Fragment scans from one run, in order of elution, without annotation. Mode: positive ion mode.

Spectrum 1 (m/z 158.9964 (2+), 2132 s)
98.9753;100
116.9859;87
134.9964;49
72.0444;12
56.9651;11
99.9787;7
131.0855;7
117.9892;7
114.0550;5
153.0069;5

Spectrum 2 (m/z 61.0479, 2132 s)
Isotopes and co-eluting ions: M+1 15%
61.0480;100
61.0417;18

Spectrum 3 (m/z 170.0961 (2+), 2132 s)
170.0964;100
111.0917;15
92.0494;9
93.0573;8
70.0651;2
68.0495;1

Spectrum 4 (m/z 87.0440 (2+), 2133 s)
70.0652;100
87.0441;67
59.0494;13
59.0606;6
69.0336;6

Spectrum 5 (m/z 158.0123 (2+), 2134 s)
98.9753;100
116.9859;66
134.9964;23
116.9719;17
152.9692;7
56.9650;5

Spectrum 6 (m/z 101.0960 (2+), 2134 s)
57.0702;100
55.0546;30
59.0606;15
59.0494;7
53.0026;6
119.0190;5

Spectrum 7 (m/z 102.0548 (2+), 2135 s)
56.0498;100
84.0444;28
102.0550;22
60.0446;12
58.0735;11
57.0702;11
60.0810;11
74.0600;7

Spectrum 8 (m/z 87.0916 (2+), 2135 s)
87.0917;100
70.0652;68
59.0494;10
59.0606;3
69.0335;3

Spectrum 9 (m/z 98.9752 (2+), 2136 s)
56.9651;100
98.9753;62
116.9859;39

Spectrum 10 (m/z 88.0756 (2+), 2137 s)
88.0757;100
70.0652;31
60.0446;4
72.9981;4
71.0492;2

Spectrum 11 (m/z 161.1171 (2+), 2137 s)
119.0189;100
87.0440;37
133.0648;32
137.0295;30
101.0083;14
105.0699;11
119.0855;10
133.1012;7
179.0401;7
57.0701;5

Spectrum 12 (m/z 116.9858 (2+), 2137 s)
98.9753;100
116.9859;76
56.9651;41
134.9964;39
72.0444;7

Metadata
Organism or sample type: Mus musculus
Mass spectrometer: Thermo Exactive Plus Orbitrap
Time: 9 h
Treatment: LPS
Method: HILIC, positive mode
Material: bone marrow-derived macrophages
Genotype: wild type
This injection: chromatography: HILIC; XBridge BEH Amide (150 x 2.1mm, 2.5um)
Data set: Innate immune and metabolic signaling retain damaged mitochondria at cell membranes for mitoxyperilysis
